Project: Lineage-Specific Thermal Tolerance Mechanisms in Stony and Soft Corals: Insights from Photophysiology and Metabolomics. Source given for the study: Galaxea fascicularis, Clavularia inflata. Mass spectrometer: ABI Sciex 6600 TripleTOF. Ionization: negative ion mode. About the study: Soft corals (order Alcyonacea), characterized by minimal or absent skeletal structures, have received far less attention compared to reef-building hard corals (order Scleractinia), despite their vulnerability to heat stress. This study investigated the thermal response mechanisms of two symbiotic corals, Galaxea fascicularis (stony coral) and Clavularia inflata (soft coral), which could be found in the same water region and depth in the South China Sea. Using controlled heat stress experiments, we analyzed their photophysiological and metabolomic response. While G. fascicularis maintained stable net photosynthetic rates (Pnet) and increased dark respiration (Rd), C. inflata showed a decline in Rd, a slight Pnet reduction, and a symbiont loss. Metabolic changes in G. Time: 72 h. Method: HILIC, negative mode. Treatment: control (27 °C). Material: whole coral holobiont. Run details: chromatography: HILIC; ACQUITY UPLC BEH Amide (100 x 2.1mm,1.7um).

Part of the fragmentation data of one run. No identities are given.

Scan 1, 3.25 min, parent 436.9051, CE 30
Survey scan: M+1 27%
m/z (Th)	Abund
140.008	1.00

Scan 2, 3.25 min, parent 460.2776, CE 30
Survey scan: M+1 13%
m/z (Th)	Abund
78.958	0.07
140.011	0.17
316.986	0.09
362.148	0.14
460.278	1.00

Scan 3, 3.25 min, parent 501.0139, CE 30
m/z (Th)	Abund
140.008	0.03
216.991	0.29
217.007	0.19
359.012	0.75
438.291	1.00
439.288	0.12

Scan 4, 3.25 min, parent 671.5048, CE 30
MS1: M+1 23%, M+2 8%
m/z (Th)	Abund
124.021	0.02
671.502	1.00

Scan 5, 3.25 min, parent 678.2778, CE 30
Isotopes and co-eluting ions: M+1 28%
m/z (Th)	Abund
319.224	0.14
377.238	0.08
379.997	0.10
385.262	0.05
516.272	0.18
535.244	0.21
536.249	0.03
536.273	0.12
604.354	0.07
618.265	0.33
671.525	0.24
678.282	1.00

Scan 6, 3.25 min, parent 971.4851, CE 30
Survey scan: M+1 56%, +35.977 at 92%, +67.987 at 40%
m/z (Th)	Abund
641.304	0.33
935.482	0.04
971.488	1.00

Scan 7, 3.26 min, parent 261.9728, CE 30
m/z (Th)	Abund
66.011	1.00
126.903	0.83

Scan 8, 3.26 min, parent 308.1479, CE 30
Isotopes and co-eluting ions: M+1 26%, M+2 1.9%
m/z (Th)	Abund
81.068	1.00

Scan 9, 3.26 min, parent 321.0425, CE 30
m/z (Th)	Abund
59.016	0.60
61.989	0.49
75.009	0.40
143.001	0.56
258.924	1.00

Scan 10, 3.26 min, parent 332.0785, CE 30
m/z (Th)	Abund
148.004	1.00

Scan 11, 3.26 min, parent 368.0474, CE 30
m/z (Th)	Abund
69.031	0.54
70.029	0.18
105.004	1.00
131.020	0.99
147.010	0.53

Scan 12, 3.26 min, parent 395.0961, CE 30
m/z (Th)	Abund
59.016	0.36
61.990	0.07
78.958	0.08
148.005	0.51
274.941	1.00
316.947	0.17
316.955	0.25
334.955	0.17
335.072	0.13

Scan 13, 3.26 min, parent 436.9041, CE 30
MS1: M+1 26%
m/z (Th)	Abund
112.991	0.13
140.007	0.44
168.065	0.49
399.264	1.00

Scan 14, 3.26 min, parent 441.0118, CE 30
m/z (Th)	Abund
78.960	0.15
140.013	0.13
201.023	0.27
201.041	0.16
217.002	1.00
310.987	0.07
397.246	0.30

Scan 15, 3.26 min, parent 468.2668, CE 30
m/z (Th)	Abund
140.010	1.00
145.011	0.27
181.032	0.30
196.042	0.16
214.044	0.82
214.054	0.49
230.031	0.77
253.229	0.72
407.285	0.23
441.318	0.71

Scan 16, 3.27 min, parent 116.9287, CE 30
m/z (Th)	Abund
99.925	1.00

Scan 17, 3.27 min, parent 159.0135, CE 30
m/z (Th)	Abund
59.013	1.00
90.015	0.12
97.028	0.11
97.031	0.07
123.903	0.13

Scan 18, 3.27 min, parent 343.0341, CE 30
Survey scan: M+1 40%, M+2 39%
m/z (Th)	Abund
59.014	0.52
157.035	0.21
200.396	0.08
201.024	1.00

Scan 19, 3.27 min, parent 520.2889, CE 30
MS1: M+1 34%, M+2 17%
m/z (Th)	Abund
140.010	0.03
222.005	0.12
438.298	1.00
440.303	0.04
520.293	0.19

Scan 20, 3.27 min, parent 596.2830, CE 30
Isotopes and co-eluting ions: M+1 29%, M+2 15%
m/z (Th)	Abund
178.945	0.04
237.978	0.11
536.266	1.00

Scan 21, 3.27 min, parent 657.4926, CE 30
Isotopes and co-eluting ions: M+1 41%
m/z (Th)	Abund
124.015	0.01
657.495	1.00

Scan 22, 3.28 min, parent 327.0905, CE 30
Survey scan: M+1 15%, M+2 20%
m/z (Th)	Abund
44.999	1.00
61.990	0.11
87.005	0.09
119.038	0.11
147.032	0.24
206.982	0.03
214.971	0.05

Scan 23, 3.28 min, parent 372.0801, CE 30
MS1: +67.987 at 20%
m/z (Th)	Abund
41.999	0.15
61.990	1.00
85.031	0.43
141.039	0.27
180.023	0.70

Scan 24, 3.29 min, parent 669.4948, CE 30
m/z (Th)	Abund
271.222	0.04
533.156	0.13
543.019	0.13
565.201	0.10
581.316	0.13
669.498	1.00

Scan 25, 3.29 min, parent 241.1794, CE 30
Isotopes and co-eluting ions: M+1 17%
m/z (Th)	Abund
59.017	0.98
61.988	1.00
71.015	0.27
158.961	0.53

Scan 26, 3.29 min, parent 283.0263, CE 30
m/z (Th)	Abund
59.014	1.00
157.031	0.27
182.074	0.04
201.026	0.33

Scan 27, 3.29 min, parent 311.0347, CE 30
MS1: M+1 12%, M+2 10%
m/z (Th)	Abund
59.015	0.04
80.969	0.09
154.017	0.56
174.022	0.06
179.075	0.02
179.090	0.02
208.032	0.11
213.068	0.07
311.035	1.00

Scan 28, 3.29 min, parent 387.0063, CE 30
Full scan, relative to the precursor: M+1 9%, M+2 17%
m/z (Th)	Abund
59.015	1.00

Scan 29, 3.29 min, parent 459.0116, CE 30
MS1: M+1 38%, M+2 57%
m/z (Th)	Abund
159.012	1.00
201.019	0.75
217.006	0.39
256.982	0.42

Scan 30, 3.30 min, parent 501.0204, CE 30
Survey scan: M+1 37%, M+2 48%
m/z (Th)	Abund
201.023	0.32
217.004	1.00
358.989	0.11
359.012	0.37

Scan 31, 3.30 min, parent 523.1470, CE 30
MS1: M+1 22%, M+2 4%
m/z (Th)	Abund
70.030	0.08
148.008	1.00
159.055	0.06

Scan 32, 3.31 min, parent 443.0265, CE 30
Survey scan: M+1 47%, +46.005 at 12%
m/z (Th)	Abund
159.009	0.19
201.017	0.17
217.003	0.46
283.012	0.40
301.029	1.00
343.008	0.22
399.238	0.12
399.268	0.18

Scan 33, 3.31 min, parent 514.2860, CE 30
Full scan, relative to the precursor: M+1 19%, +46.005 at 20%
m/z (Th)	Abund
61.989	0.05
78.958	0.05
94.034	0.09
152.995	0.11
317.217	0.32
327.032	0.05
375.216	0.17
393.240	1.00

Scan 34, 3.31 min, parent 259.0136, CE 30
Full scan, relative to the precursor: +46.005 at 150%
m/z (Th)	Abund
41.006	0.20
44.999	0.42
59.016	0.81
78.916	0.83
79.955	0.28
84.004	0.14
84.014	0.14
96.959	1.00
138.972	0.32
156.977	0.39
158.961	0.49
199.161	0.55

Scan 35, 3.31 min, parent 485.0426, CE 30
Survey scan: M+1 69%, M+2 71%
m/z (Th)	Abund
61.989	0.09
201.024	1.00
342.964	0.17
343.033	0.59

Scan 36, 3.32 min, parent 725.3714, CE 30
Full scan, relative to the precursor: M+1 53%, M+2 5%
m/z (Th)	Abund
89.026	0.05
179.055	0.09
253.099	0.05
283.255	0.04
327.229	0.33
397.129	1.00
415.142	0.34

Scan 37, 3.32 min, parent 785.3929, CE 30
m/z (Th)	Abund
327.229	0.35
397.131	1.00
397.169	0.04
415.151	0.43
725.345	0.06
725.377	0.22

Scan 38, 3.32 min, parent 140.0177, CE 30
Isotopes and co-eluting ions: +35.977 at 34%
m/z (Th)	Abund
68.998	1.00
98.006	0.95

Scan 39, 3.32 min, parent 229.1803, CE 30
m/z (Th)	Abund
41.006	0.17
44.999	0.99
59.012	0.41
83.013	0.24
84.990	0.19
112.990	1.00

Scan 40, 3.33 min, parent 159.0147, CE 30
m/z (Th)	Abund
59.016	1.00
86.955	0.17
97.030	0.61
116.930	0.57
